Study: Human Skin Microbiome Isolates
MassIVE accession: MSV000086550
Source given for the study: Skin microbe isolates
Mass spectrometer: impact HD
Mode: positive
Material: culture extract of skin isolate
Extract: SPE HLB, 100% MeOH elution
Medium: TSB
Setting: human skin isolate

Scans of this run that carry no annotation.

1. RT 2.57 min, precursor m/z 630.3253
147.0499 ... 183,
227.0849 ... 72,
240.1170 ... 74,
244.1122 ... 999,
245.1146 ... 161,
341.1713 ... 153,
369.1834 ... 81,
387.1942 ... 71,
391.1892 ... 92,
630.3242 ... 205

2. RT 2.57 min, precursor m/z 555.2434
70.0264 ... 77,
120.0506 ... 181,
136.0476 ... 255,
244.1122 ... 85,
245.0963 ... 999,
246.0995 ... 150,
283.1300 ... 122,
284.1333 ... 32

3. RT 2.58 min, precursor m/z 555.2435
70.0265 ... 102,
120.0506 ... 179,
136.0477 ... 257,
147.0497 ... 150,
183.1268 ... 110,
211.1244 ... 195,
244.1122 ... 808,
245.0965 ... 999,
246.0997 ... 145,
283.1299 ... 129

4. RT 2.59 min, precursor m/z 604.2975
136.0477 ... 493,
169.1095 ... 625,
197.1075 ... 622,
227.0843 ... 813,
233.1107 ... 711,
261.1079 ... 999,
326.1599 ... 905,
360.1823 ... 426,
489.2305 ... 860,
604.2972 ... 577

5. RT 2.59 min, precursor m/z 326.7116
70.0264 ... 217,
86.0606 ... 266,
128.0778 ... 166,
129.0736 ... 200,
130.0576 ... 167,
147.0863 ... 381,
169.1093 ... 306,
185.1421 ... 301,
226.1367 ... 165,
244.1485 ... 999

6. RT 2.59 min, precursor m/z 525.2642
70.0263 ... 109,
86.0606 ... 74,
130.0208 ... 72,
147.0495 ... 380,
217.0991 ... 92,
226.1007 ... 56,
227.0844 ... 131,
244.1120 ... 999,
245.1151 ... 145,
314.1594 ... 108

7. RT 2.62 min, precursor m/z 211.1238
70.0266 ... 296,
86.0608 ... 255,
98.0263 ... 242,
114.0600 ... 124,
138.0999 ... 494,
153.0400 ... 133,
154.0479 ... 999,
155.1287 ... 179,
183.1267 ... 308,
211.1242 ... 425

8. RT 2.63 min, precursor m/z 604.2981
136.0478 ... 578,
169.1098 ... 718,
197.1077 ... 683,
227.0844 ... 853,
233.1109 ... 749,
261.1079 ... 999,
326.1602 ... 910,
360.1828 ... 390,
489.2309 ... 727,
604.2979 ... 421

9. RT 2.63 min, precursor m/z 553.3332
70.0265 ... 116,
120.0505 ... 132,
136.0477 ... 178,
147.0500 ... 244,
183.1270 ... 180,
211.1245 ... 255,
227.0844 ... 81,
244.1123 ... 999,
245.0970 ... 617,
283.1302 ... 77

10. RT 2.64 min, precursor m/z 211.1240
70.0265 ... 335,
86.0607 ... 253,
98.0263 ... 271,
114.0603 ... 123,
138.0998 ... 524,
153.0397 ... 146,
154.0480 ... 999,
155.1288 ... 168,
183.1265 ... 304,
211.1241 ... 436

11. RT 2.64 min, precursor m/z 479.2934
110.0396 ... 519,
138.0382 ... 97,
178.1109 ... 409,
179.1139 ... 52,
206.1087 ... 77,
223.1367 ... 999,
224.1396 ... 175,
229.1364 ... 267,
251.1339 ... 519,
252.1369 ... 98

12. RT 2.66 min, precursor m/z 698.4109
183.1267 ... 391,
211.1244 ... 536,
217.0991 ... 652,
268.1506 ... 224,
294.1679 ... 215,
312.1797 ... 999,
313.1825 ... 197,
318.1542 ... 439,
482.2931 ... 233,
528.3004 ... 484

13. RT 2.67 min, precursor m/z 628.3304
155.0560 ... 281,
186.1016 ... 216,
187.0493 ... 104,
217.0994 ... 87,
243.1169 ... 190,
256.1139 ... 88,
284.1104 ... 547,
285.1136 ... 94,
415.2119 ... 999,
416.2151 ... 269

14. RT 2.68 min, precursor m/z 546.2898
70.0265 ... 111,
116.0398 ... 131,
136.0477 ... 146,
143.0908 ... 111,
233.1105 ... 999,
234.1137 ... 174,
261.1077 ... 466,
262.1103 ... 100,
279.1197 ... 177,
376.1779 ... 166

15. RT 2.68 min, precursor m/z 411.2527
70.0264 ... 129,
112.0806 ... 109,
141.1113 ... 137,
153.0763 ... 999,
154.0796 ... 109,
169.1094 ... 559,
181.0742 ... 300,
197.1072 ... 379,
215.1194 ... 774,
298.1629 ... 404

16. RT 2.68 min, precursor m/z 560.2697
70.0264 ... 78,
120.0504 ... 147,
141.0750 ... 255,
169.0732 ... 385,
217.1140 ... 87,
245.0967 ... 999,
246.1000 ... 144,
316.1534 ... 79,
392.1735 ... 97,
560.2701 ... 83

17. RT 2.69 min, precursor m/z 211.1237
70.0263 ... 857,
72.0060 ... 200,
98.0266 ... 253,
114.0603 ... 593,
138.1000 ... 854,
154.0477 ... 999,
167.0359 ... 206,
183.1260 ... 376,
195.0702 ... 455,
211.1241 ... 998

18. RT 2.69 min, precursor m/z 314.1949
70.0267 ... 77,
86.0608 ... 131,
98.0627 ... 166,
112.0807 ... 277,
141.1110 ... 83,
155.0923 ... 999,
156.0950 ... 63,
169.1095 ... 173,
197.1068 ... 59,
201.1023 ... 502

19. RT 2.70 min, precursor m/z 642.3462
70.0264 ... 107,
115.0556 ... 151,
198.1027 ... 244,
226.1001 ... 999,
227.1026 ... 142,
355.1516 ... 440,
357.1664 ... 176,
455.2096 ... 173,
472.2355 ... 968,
473.2384 ... 275

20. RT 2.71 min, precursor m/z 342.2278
70.0264 ... 230,
86.0607 ... 108,
183.1265 ... 110,
229.1362 ... 999,
230.1392 ... 100

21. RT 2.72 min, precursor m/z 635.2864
147.0496 ... 90,
203.0970 ... 71,
217.1137 ... 141,
244.1123 ... 559,
245.1128 ... 167,
267.1009 ... 124,
328.1542 ... 87,
341.1711 ... 999,
342.1741 ... 221,
392.1565 ... 82

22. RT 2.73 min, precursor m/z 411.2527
70.0264 ... 153,
112.0804 ... 117,
141.1112 ... 137,
153.0763 ... 999,
154.0794 ... 115,
169.1093 ... 570,
181.0742 ... 298,
197.1073 ... 370,
215.1195 ... 736,
298.1626 ... 365

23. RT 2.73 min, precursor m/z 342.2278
70.0263 ... 279,
86.0606 ... 133,
142.0950 ... 33,
183.1263 ... 123,
229.1362 ... 999,
230.1395 ... 99

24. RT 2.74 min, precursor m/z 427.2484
70.0266 ... 193,
127.0572 ... 251,
128.0779 ... 560,
139.0954 ... 426,
155.0556 ... 274,
167.0934 ... 263,
185.1060 ... 248,
195.0913 ... 234,
213.1037 ... 256,
215.1195 ... 999

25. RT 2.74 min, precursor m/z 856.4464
244.1122 ... 160,
284.1101 ... 629,
369.2048 ... 229,
397.2007 ... 577,
398.2032 ... 119,
496.2725 ... 294,
610.3185 ... 128,
643.3301 ... 999,
644.3328 ... 328,
856.4446 ... 179

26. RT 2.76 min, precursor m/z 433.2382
70.0263 ... 232,
72.0423 ... 53,
141.0748 ... 59,
143.0909 ... 100,
166.0616 ... 48,
167.1300 ... 54,
169.0730 ... 43,
244.1118 ... 86,
263.1232 ... 999,
264.1266 ... 174

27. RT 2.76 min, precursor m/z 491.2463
70.0263 ... 362,
116.0397 ... 273,
136.0475 ... 636,
183.1265 ... 591,
211.1241 ... 612,
233.1104 ... 954,
261.1077 ... 449,
263.1234 ... 999,
264.1267 ... 214,
279.1195 ... 346

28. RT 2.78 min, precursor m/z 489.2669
70.0264 ... 336,
116.0397 ... 314,
136.0475 ... 769,
183.1266 ... 644,
211.1242 ... 668,
233.1106 ... 999,
234.1141 ... 188,
261.1078 ... 470,
263.1233 ... 344,
279.1194 ... 375

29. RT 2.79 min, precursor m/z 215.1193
70.0264 ... 999,
72.0415 ... 41,
110.0391 ... 32,
140.0218 ... 79,
167.0359 ... 181,
185.0488 ... 295,
215.1191 ... 37

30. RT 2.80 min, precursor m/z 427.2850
70.0265 ... 199,
72.0426 ... 52,
86.0609 ... 111,
128.0780 ... 79,
169.1097 ... 127,
183.1268 ... 70,
185.1428 ... 131,
211.1245 ... 82,
215.1197 ... 999,
216.1231 ... 129

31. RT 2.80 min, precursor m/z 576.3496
110.0397 ... 374,
116.0398 ... 152,
178.1112 ... 212,
183.1268 ... 654,
211.1245 ... 761,
223.1369 ... 999,
224.1397 ... 152,
251.1341 ... 822,
326.1963 ... 367,
576.3495 ... 162

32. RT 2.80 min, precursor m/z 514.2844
70.0266 ... 95,
72.0426 ... 36,
159.0513 ... 130,
183.1269 ... 44,
187.0492 ... 124,
229.1366 ... 999,
230.1396 ... 154

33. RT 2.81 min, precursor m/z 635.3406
70.0263 ... 68,
183.1266 ... 75,
195.0656 ... 58,
211.1245 ... 82,
217.1004 ... 445,
245.1111 ... 82,
277.0708 ... 55,
296.1476 ... 89,
314.1591 ... 999,
315.1623 ... 196

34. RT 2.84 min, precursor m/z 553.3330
183.1270 ... 177,
211.1245 ... 195,
212.0833 ... 416,
229.1369 ... 999,
230.1401 ... 154,
245.0967 ... 244,
309.1346 ... 158,
325.1765 ... 177,
440.2447 ... 159,
553.3326 ... 177

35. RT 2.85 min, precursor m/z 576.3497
110.0397 ... 400,
178.1111 ... 209,
183.1269 ... 696,
211.1246 ... 780,
223.1370 ... 999,
229.1369 ... 204,
244.1124 ... 471,
251.1339 ... 862,
326.1963 ... 369,
576.3496 ... 165

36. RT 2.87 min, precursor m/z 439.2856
70.0265 ... 169,
86.0608 ... 90,
98.0265 ... 80,
126.0256 ... 94,
183.1266 ... 219,
211.1243 ... 135,
229.1366 ... 999,
230.1400 ... 151,
326.1962 ... 684,
327.1994 ... 151

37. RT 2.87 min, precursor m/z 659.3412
70.0265 ... 66,
217.1142 ... 238,
218.1172 ... 41,
245.0970 ... 999,
246.1005 ... 122,
268.1505 ... 88,
392.1739 ... 60,
489.2305 ... 117,
490.2328 ... 41,
657.3229 ... 140

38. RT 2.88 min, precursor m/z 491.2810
70.0264 ... 380,
120.0506 ... 582,
136.0477 ... 545,
199.0869 ... 519,
217.1145 ... 339,
227.0840 ... 580,
229.1001 ... 398,
229.1366 ... 817,
245.1113 ... 999,
344.1712 ... 529

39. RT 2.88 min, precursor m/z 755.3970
184.0858 ... 112,
212.0834 ... 689,
229.1367 ... 999,
230.1398 ... 130,
244.1124 ... 235,
343.1876 ... 86,
440.2449 ... 834,
441.2478 ... 221,
527.2436 ... 95,
755.3963 ... 92

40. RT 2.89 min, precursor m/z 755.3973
184.0858 ... 123,
212.0833 ... 663,
229.1367 ... 999,
230.1396 ... 136,
244.1124 ... 374,
316.1387 ... 75,
343.1875 ... 88,
440.2450 ... 703,
441.2479 ... 194,
527.2438 ... 76

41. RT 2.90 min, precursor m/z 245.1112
70.0265 ... 149,
98.0264 ... 204,
103.0217 ... 99,
120.0506 ... 802,
153.0401 ... 132,
154.0480 ... 999,
155.0509 ... 57,
172.0884 ... 169,
217.1145 ... 62,
245.1118 ... 86

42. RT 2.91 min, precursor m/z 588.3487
116.0398 ... 138,
122.0413 ... 213,
183.1267 ... 688,
211.1244 ... 613,
229.1363 ... 146,
235.1379 ... 403,
263.1347 ... 999,
264.1377 ... 188,
326.1961 ... 270,
473.2821 ... 227

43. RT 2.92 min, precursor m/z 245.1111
70.0264 ... 143,
98.0265 ... 197,
103.0215 ... 89,
120.0505 ... 821,
153.0399 ... 118,
154.0479 ... 999,
155.0512 ... 63,
172.0886 ... 167,
217.1144 ... 69,
245.1112 ... 80

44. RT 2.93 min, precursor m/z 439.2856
70.0265 ... 205,
86.0607 ... 117,
98.0262 ... 75,
126.0254 ... 82,
183.1266 ... 341,
211.1242 ... 187,
229.1365 ... 999,
230.1394 ... 155,
326.1960 ... 571,
327.1991 ... 123

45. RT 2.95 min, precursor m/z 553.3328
70.0264 ... 49,
155.0923 ... 51,
183.0903 ... 42,
195.0914 ... 40,
200.1187 ... 265,
228.1158 ... 70,
229.1367 ... 877,
230.1397 ... 126,
326.1963 ... 999,
327.1992 ... 239

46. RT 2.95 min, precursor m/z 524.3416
70.0264 ... 95,
116.0398 ... 146,
169.1096 ... 999,
170.1128 ... 125,
185.1426 ... 235,
197.1073 ... 672,
198.1105 ... 95,
213.1401 ... 232,
310.2000 ... 168,
312.1794 ... 158

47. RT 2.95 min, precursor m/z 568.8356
70.0265 ... 87,
129.0734 ... 75,
133.0319 ... 49,
213.0676 ... 152,
226.0999 ... 214,
230.0955 ... 999,
231.0984 ... 135,
339.1923 ... 142,
468.2408 ... 209,
469.2398 ... 70

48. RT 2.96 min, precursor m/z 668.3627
183.1264 ... 79,
201.1024 ... 81,
212.0835 ... 366,
229.1366 ... 999,
230.1394 ... 130,
244.1125 ... 91,
245.0988 ... 109,
326.1954 ... 83,
376.2140 ... 102,
440.2448 ... 241

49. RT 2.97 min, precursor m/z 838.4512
183.1270 ... 115,
230.0957 ... 304,
252.1182 ... 125,
337.2133 ... 587,
365.2096 ... 657,
366.2123 ... 139,
594.3242 ... 999,
595.3269 ... 323,
609.3397 ... 267,
838.4504 ... 840

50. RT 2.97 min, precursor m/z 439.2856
70.0265 ... 164,
86.0608 ... 122,
116.0398 ... 179,
183.1267 ... 999,
184.1298 ... 141,
211.1243 ... 814,
212.1275 ... 123,
229.1366 ... 295,
324.2162 ... 88,
326.1960 ... 120

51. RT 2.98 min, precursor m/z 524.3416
70.0263 ... 186,
116.0397 ... 224,
136.0475 ... 220,
169.1096 ... 999,
185.1424 ... 226,
197.1074 ... 639,
213.1402 ... 231,
215.1196 ... 229,
217.1142 ... 195,
263.1236 ... 221

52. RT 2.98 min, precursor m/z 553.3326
70.0264 ... 59,
155.0922 ... 46,
183.0906 ... 39,
195.0919 ... 44,
200.1187 ... 247,
228.1163 ... 66,
229.1367 ... 887,
230.1398 ... 134,
326.1962 ... 999,
327.1991 ... 226

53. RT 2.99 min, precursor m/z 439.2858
70.0265 ... 187,
86.0608 ... 152,
116.0399 ... 192,
183.1268 ... 999,
184.1302 ... 142,
211.1245 ... 797,
212.1272 ... 123,
229.1366 ... 397,
324.2170 ... 88,
326.1963 ... 123

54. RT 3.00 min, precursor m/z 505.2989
70.0265 ... 126,
86.0607 ... 60,
136.0478 ... 350,
137.0513 ... 35,
183.1268 ... 60,
229.1367 ... 999,
230.1398 ... 157,
249.1434 ... 134

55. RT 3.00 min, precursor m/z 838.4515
230.0959 ... 350,
245.1119 ... 143,
337.2133 ... 658,
365.2095 ... 707,
366.2130 ... 150,
428.2083 ... 145,
594.3243 ... 999,
595.3267 ... 338,
609.3400 ... 276,
838.4504 ... 734

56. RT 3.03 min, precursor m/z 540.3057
86.0607 ... 87,
155.0922 ... 124,
183.0903 ... 111,
200.1185 ... 694,
215.1196 ... 999,
216.1229 ... 131,
228.1159 ... 111,
308.1847 ... 145,
409.2380 ... 111,
537.3014 ... 126

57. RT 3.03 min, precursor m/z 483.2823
70.0264 ... 136,
86.0608 ... 63,
183.1269 ... 203,
211.1245 ... 199,
215.1197 ... 999,
216.1227 ... 135,
308.1847 ... 139,
316.1749 ... 54,
391.2263 ... 88,
409.2373 ... 96

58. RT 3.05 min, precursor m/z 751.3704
166.0620 ... 275,
197.1076 ... 297,
233.1110 ... 326,
261.1082 ... 525,
263.1237 ... 817,
326.1602 ... 596,
360.1832 ... 316,
489.2309 ... 999,
490.2338 ... 312,
751.3693 ... 832

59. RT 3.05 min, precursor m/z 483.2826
70.0264 ... 136,
86.0606 ... 67,
183.1267 ... 190,
211.1244 ... 204,
215.1197 ... 999,
216.1230 ... 132,
308.1845 ... 141,
316.1749 ... 52,
391.2269 ... 86,
409.2375 ... 97

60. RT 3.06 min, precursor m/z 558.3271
70.0265 ... 90,
126.0257 ... 56,
171.1256 ... 76,
195.0917 ... 50,
206.0975 ... 101,
229.1369 ... 59,
263.1240 ... 999,
264.1272 ... 192,
360.1826 ... 891,
361.1859 ... 246

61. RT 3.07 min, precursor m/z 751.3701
169.1097 ... 297,
197.1077 ... 329,
233.1110 ... 353,
261.1080 ... 569,
263.1238 ... 836,
326.1600 ... 642,
343.1872 ... 388,
360.1829 ... 316,
489.2309 ... 999,
751.3690 ... 765

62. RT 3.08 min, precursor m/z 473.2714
70.0265 ... 175,
120.0506 ... 85,
183.1268 ... 52,
217.1144 ... 348,
218.1177 ... 67,
229.1366 ... 999,
230.1397 ... 163,
245.1116 ... 81,
376.2145 ... 39

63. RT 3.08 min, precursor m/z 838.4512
183.1269 ... 124,
230.0955 ... 282,
245.1116 ... 123,
252.1185 ... 120,
337.2132 ... 476,
365.2093 ... 533,
594.3243 ... 734,
595.3267 ... 236,
609.3398 ... 180,
838.4504 ... 999

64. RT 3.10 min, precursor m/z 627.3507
155.0559 ... 278,
217.1145 ... 280,
229.1367 ... 976,
230.1399 ... 133,
245.1118 ... 202,
286.1625 ... 434,
383.2207 ... 999,
384.2236 ... 246,
530.2949 ... 99,
627.3502 ... 149

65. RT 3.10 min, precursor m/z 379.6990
70.0265 ... 340,
72.0425 ... 219,
143.0909 ... 272,
199.0872 ... 344,
217.1144 ... 999,
227.0845 ... 428,
229.1001 ... 231,
245.1114 ... 539,
268.1505 ... 262,
344.1720 ... 226

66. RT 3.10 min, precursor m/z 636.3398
116.0399 ... 107,
120.0507 ... 144,
233.1108 ... 999,
233.1479 ... 129,
234.1140 ... 156,
261.1080 ... 642,
261.1444 ... 115,
262.1113 ... 118,
279.1201 ... 185,
376.1782 ... 283

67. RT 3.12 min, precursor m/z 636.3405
120.0506 ... 170,
183.1269 ... 134,
229.1365 ... 178,
233.1108 ... 999,
233.1472 ... 145,
234.1137 ... 147,
244.1127 ... 161,
261.1080 ... 603,
279.1201 ... 184,
376.1784 ... 262

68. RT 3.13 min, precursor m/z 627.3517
155.0561 ... 316,
215.1195 ... 178,
217.1147 ... 360,
229.1367 ... 999,
245.1116 ... 260,
286.1626 ... 371,
337.2132 ... 132,
383.2206 ... 770,
384.2236 ... 203,
627.3493 ... 131

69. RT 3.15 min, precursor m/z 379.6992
70.0266 ... 452,
72.0426 ... 256,
120.0511 ... 274,
143.0907 ... 316,
199.0871 ... 377,
217.1139 ... 999,
227.0840 ... 481,
244.1127 ... 319,
245.1114 ... 562,
268.1505 ... 233

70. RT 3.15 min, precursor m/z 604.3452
110.0396 ... 148,
166.0368 ... 999,
183.1268 ... 565,
211.1245 ... 588,
251.1341 ... 223,
261.1192 ... 205,
279.1309 ... 655,
326.1962 ... 258,
376.1897 ... 228,
489.2784 ... 160

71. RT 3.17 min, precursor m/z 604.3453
166.0369 ... 999,
183.1269 ... 611,
211.1244 ... 618,
229.1367 ... 161,
251.1343 ... 235,
261.1189 ... 197,
279.1311 ... 651,
326.1961 ... 279,
376.1897 ... 240,
489.2779 ... 157

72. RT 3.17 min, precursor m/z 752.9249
215.1199 ... 999,
226.1004 ... 180,
229.1367 ... 197,
340.1517 ... 321,
344.1725 ... 281,
453.2407 ... 359,
635.3523 ... 169,
638.3522 ... 265,
653.3629 ... 426,
654.3659 ... 180

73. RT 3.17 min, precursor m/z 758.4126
217.1145 ... 186,
227.0846 ... 285,
229.1365 ... 185,
245.1108 ... 152,
344.1718 ... 999,
345.1753 ... 188,
588.3018 ... 312,
589.3044 ... 118,
756.4075 ... 135,
758.4134 ... 178

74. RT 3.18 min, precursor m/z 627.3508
155.0562 ... 285,
217.1145 ... 211,
229.1367 ... 999,
230.1401 ... 148,
245.1117 ... 170,
286.1626 ... 421,
383.2209 ... 901,
384.2241 ... 223,
530.2947 ... 88,
627.3505 ... 246

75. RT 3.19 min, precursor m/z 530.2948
70.0267 ... 130,
120.0506 ... 94,
127.0574 ... 363,
155.0560 ... 467,
183.1268 ... 59,
217.1142 ... 46,
229.1365 ... 999,
230.1399 ... 147,
284.1238 ... 77,
302.1377 ... 41

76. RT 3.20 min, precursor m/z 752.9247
215.1197 ... 999,
226.1000 ... 193,
229.1366 ... 238,
316.1746 ... 149,
340.1515 ... 264,
344.1720 ... 158,
453.2402 ... 263,
638.3517 ... 246,
653.3624 ... 338,
654.3632 ... 158

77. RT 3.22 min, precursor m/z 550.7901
136.0477 ... 198,
155.0560 ... 135,
183.1268 ... 159,
213.0674 ... 147,
217.1145 ... 138,
230.0955 ... 999,
231.0984 ... 130,
235.1265 ... 176,
337.2129 ... 373,
365.2093 ... 258

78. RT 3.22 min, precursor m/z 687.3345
70.0264 ... 63,
167.0574 ... 71,
212.0833 ... 178,
217.0627 ... 190,
229.1367 ... 999,
230.1402 ... 146,
288.1055 ... 81,
440.2449 ... 222,
534.2171 ... 152,
685.3688 ... 189

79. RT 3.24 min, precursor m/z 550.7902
136.0477 ... 204,
155.0562 ... 145,
183.1268 ... 185,
213.0675 ... 147,
217.1145 ... 146,
230.0956 ... 999,
231.0984 ... 130,
235.1265 ... 182,
337.2132 ... 375,
365.2095 ... 258

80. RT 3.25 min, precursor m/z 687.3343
212.0834 ... 168,
217.0631 ... 157,
229.1367 ... 999,
230.1392 ... 144,
282.0732 ... 113,
288.1062 ... 83,
440.2448 ... 175,
534.2178 ... 123,
587.8151 ... 88,
685.3685 ... 404

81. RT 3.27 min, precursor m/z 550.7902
70.0263 ... 159,
136.0477 ... 251,
155.0560 ... 160,
183.1266 ... 245,
213.0674 ... 172,
217.1144 ... 167,
230.0955 ... 999,
235.1260 ... 196,
337.2130 ... 411,
365.2094 ... 288

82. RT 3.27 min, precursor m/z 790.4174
120.0505 ... 87,
155.0562 ... 114,
229.1368 ... 599,
233.1108 ... 155,
261.1081 ... 205,
286.1627 ... 278,
383.2209 ... 999,
384.2240 ... 224,
530.2945 ... 160,
790.4171 ... 876

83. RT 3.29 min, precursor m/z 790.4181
155.0560 ... 118,
229.1366 ... 605,
233.1108 ... 164,
261.1080 ... 210,
286.1626 ... 275,
383.2209 ... 999,
384.2242 ... 222,
408.1845 ... 94,
530.2950 ... 161,
790.4168 ... 874

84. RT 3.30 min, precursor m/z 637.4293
70.0264 ... 65,
169.1096 ... 337,
185.1427 ... 130,
197.1074 ... 205,
213.1403 ... 238,
229.1366 ... 999,
230.1401 ... 137,
310.2004 ... 259,
409.2739 ... 78,
425.2693 ... 100

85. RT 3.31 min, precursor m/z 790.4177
120.0508 ... 106,
155.0562 ... 114,
229.1369 ... 666,
233.1109 ... 176,
261.1082 ... 220,
286.1627 ... 295,
383.2210 ... 999,
384.2243 ... 213,
530.2955 ... 163,
790.4177 ... 763

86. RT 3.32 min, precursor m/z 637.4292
169.1096 ... 361,
185.1427 ... 161,
197.1073 ... 266,
211.1244 ... 93,
213.1403 ... 261,
229.1366 ... 999,
230.1400 ... 132,
310.2005 ... 261,
409.2734 ... 81,
425.2693 ... 92

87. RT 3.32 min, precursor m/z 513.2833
70.0263 ... 320,
116.0398 ... 300,
199.0870 ... 152,
227.0843 ... 198,
245.0996 ... 292,
255.1180 ... 195,
283.1148 ... 999,
342.1714 ... 164,
344.1713 ... 165,
455.2608 ... 189

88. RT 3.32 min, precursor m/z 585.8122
142.0951 ... 320,
183.1271 ... 266,
211.1243 ... 171,
213.0679 ... 168,
229.1368 ... 175,
230.0955 ... 999,
333.1700 ... 242,
337.2136 ... 238,
365.2089 ... 172,
473.2721 ... 227

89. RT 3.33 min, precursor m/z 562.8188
171.1254 ... 724,
199.0867 ... 539,
199.1233 ... 261,
227.0842 ... 759,
229.1000 ... 269,
245.1111 ... 273,
342.1711 ... 441,
344.1712 ... 999,
455.2605 ... 633,
472.2876 ... 353

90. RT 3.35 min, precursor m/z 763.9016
147.0496 ... 131,
217.1140 ... 54,
227.0841 ... 52,
244.1122 ... 999,
245.1144 ... 188,
263.1236 ... 55,
337.2134 ... 78,
365.2092 ... 97,
609.3393 ... 54,
656.3264 ... 136

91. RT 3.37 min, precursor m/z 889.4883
217.1143 ... 96,
229.1366 ... 288,
245.1117 ... 104,
263.1237 ... 94,
286.1625 ... 120,
383.2209 ... 999,
384.2238 ... 215,
627.3505 ... 383,
628.3535 ... 145,
889.4874 ... 243

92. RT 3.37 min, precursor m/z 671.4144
120.0504 ... 53,
217.1146 ... 93,
245.1119 ... 118,
263.1238 ... 120,
279.1563 ... 91,
360.1827 ... 80,
376.2147 ... 209,
377.2179 ... 49,
473.2715 ... 999,
474.2749 ... 311

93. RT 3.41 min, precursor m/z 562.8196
171.1255 ... 922,
199.0869 ... 630,
199.1233 ... 316,
227.0844 ... 874,
229.1001 ... 320,
245.1101 ... 423,
342.1713 ... 624,
344.1718 ... 999,
455.2607 ... 842,
472.2880 ... 435

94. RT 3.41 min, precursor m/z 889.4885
217.1145 ... 98,
229.1369 ... 298,
245.1118 ... 100,
263.1238 ... 89,
286.1628 ... 121,
383.2211 ... 999,
384.2242 ... 207,
627.3507 ... 342,
628.3540 ... 128,
889.4875 ... 207

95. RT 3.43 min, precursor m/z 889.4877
217.1144 ... 114,
229.1365 ... 360,
245.1114 ... 113,
263.1236 ... 108,
286.1627 ... 136,
383.2207 ... 999,
384.2239 ... 208,
627.3502 ... 314,
628.3536 ... 114,
889.4861 ... 166

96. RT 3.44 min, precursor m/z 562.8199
70.0263 ... 379,
171.1255 ... 870,
199.0870 ... 584,
227.0845 ... 803,
229.1370 ... 379,
244.1127 ... 487,
245.1108 ... 524,
342.1711 ... 549,
344.1717 ... 999,
455.2597 ... 669

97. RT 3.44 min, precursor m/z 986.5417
337.2134 ... 287,
365.2094 ... 553,
366.2130 ... 117,
383.2209 ... 116,
480.2780 ... 999,
481.2810 ... 245,
609.3394 ... 113,
724.4058 ... 333,
725.4094 ... 130,
986.5410 ... 539

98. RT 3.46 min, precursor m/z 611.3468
70.0263 ... 94,
169.1096 ... 97,
197.1075 ... 190,
245.0965 ... 999,
246.0996 ... 129,
296.1838 ... 224,
342.1714 ... 147,
395.2577 ... 111,
455.2606 ... 135,
583.3237 ... 232

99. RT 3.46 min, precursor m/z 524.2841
155.0351 ... 255,
169.0522 ... 744,
181.0743 ... 500,
215.1195 ... 833,
225.1200 ... 599,
266.1137 ... 342,
282.1458 ... 812,
310.1427 ... 999,
395.2213 ... 511,
411.1958 ... 421

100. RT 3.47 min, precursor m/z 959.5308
142.0955 ... 200,
229.1366 ... 299,
305.1736 ... 149,
333.1702 ... 355,
383.2211 ... 999,
384.2244 ... 209,
577.3014 ... 254,
627.3504 ... 476,
628.3542 ... 175,
959.5286 ... 142

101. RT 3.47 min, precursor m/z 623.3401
70.0262 ... 177,
183.1270 ... 132,
212.0832 ... 317,
229.1366 ... 999,
230.1403 ... 156,
281.1358 ... 206,
309.1328 ... 205,
477.9853 ... 234,
540.0047 ... 597,
558.0161 ... 193

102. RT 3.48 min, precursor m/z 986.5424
245.1108 ... 197,
337.2145 ... 380,
365.2097 ... 693,
480.2780 ... 935,
481.2805 ... 237,
482.2935 ... 999,
483.2964 ... 252,
724.4064 ... 329,
726.4207 ... 300,
986.5400 ... 539

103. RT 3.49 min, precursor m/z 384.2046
70.0263 ... 999,
126.0627 ... 164,
127.0580 ... 91,
139.0225 ... 82,
180.0903 ... 100,
207.0922 ... 284,
215.1190 ... 482,
229.1373 ... 98,
266.1497 ... 82,
267.1180 ... 137

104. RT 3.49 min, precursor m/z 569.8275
171.1253 ... 331,
185.1424 ... 311,
213.1402 ... 303,
227.0851 ... 376,
229.1362 ... 613,
245.0974 ... 999,
342.1725 ... 335,
358.1905 ... 408,
360.1826 ... 390,
455.2601 ... 460

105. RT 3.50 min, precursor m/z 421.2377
70.0265 ... 101,
136.0478 ... 96,
151.0968 ... 999,
152.1002 ... 108,
179.0947 ... 304,
180.0973 ... 46,
207.0922 ... 967,
208.0954 ... 152,
215.1192 ... 301,
229.1367 ... 52

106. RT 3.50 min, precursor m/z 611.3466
171.1254 ... 613,
199.0867 ... 312,
199.1232 ... 999,
227.0844 ... 572,
245.0990 ... 362,
342.1712 ... 310,
344.1717 ... 927,
455.2605 ... 362,
583.3233 ... 736,
584.3256 ... 233

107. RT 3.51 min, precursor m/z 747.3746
70.0266 ... 84,
86.0610 ... 69,
233.1108 ... 999,
234.1140 ... 162,
261.1078 ... 434,
262.1110 ... 75,
279.1205 ... 94,
372.1834 ... 94,
376.1780 ... 256,
469.2401 ... 137

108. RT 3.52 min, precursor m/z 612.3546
171.1255 ... 672,
199.0873 ... 369,
199.1232 ... 999,
227.0842 ... 607,
245.0998 ... 341,
342.1708 ... 356,
344.1714 ... 976,
455.2605 ... 357,
583.3237 ... 734,
584.3256 ... 285

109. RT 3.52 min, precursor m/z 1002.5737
217.1146 ... 86,
229.1367 ... 267,
286.1626 ... 90,
383.2209 ... 999,
384.2238 ... 190,
620.3439 ... 79,
627.3504 ... 474,
628.3531 ... 159,
790.4187 ... 154,
1002.5718 ... 320

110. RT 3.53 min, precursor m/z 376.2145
91.0197 ... 79,
106.0329 ... 282,
118.0348 ... 213,
174.1042 ... 999,
175.1075 ... 157,
180.0897 ... 67,
217.1142 ... 283,
231.1306 ... 280,
263.1236 ... 460,
264.1266 ... 83

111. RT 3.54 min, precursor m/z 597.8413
142.0955 ... 563,
199.0871 ... 406,
227.0847 ... 709,
229.1002 ... 279,
244.1129 ... 233,
342.1711 ... 599,
344.1716 ... 999,
455.2606 ... 578,
583.3232 ... 883,
584.3260 ... 337

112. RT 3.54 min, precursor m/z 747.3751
70.0263 ... 178,
169.1095 ... 550,
229.1366 ... 656,
233.1106 ... 999,
234.1137 ... 155,
261.1077 ... 436,
338.1242 ... 314,
376.1784 ... 271,
409.2006 ... 241,
437.1969 ... 306

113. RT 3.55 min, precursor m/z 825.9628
227.0846 ... 325,
229.1368 ... 303,
230.0958 ... 261,
244.1122 ... 755,
296.1842 ... 203,
326.1965 ... 220,
344.1716 ... 999,
583.3228 ... 497,
707.4106 ... 193,
725.4205 ... 380

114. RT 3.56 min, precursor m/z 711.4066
199.0867 ... 214,
227.0846 ... 390,
229.0999 ... 123,
229.1367 ... 124,
298.1631 ... 123,
344.1714 ... 999,
345.1746 ... 173,
397.2372 ... 217,
496.3096 ... 260,
583.3233 ... 311

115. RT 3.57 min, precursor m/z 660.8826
197.1074 ... 278,
199.0869 ... 243,
227.0842 ... 469,
229.0999 ... 179,
296.1836 ... 349,
344.1712 ... 999,
345.1744 ... 193,
395.2573 ... 179,
455.2596 ... 185,
583.3230 ... 323

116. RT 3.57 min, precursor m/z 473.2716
118.0343 ... 277,
174.1043 ... 925,
175.1075 ... 132,
215.0997 ... 508,
215.1173 ... 509,
231.1312 ... 999,
232.1352 ... 180,
259.1282 ... 463,
360.1825 ... 446,
361.1844 ... 140

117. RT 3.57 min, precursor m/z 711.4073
199.0873 ... 229,
211.1244 ... 174,
227.0845 ... 460,
229.1368 ... 382,
326.1955 ... 214,
344.1716 ... 999,
345.1747 ... 210,
397.2380 ... 268,
496.3099 ... 279,
583.3232 ... 320

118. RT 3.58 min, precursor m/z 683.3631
70.0263 ... 84,
86.0610 ... 107,
183.1275 ... 62,
213.0676 ... 121,
229.1365 ... 127,
230.0954 ... 999,
231.0986 ... 137,
263.1234 ... 66,
355.1753 ... 130,
360.1819 ... 80
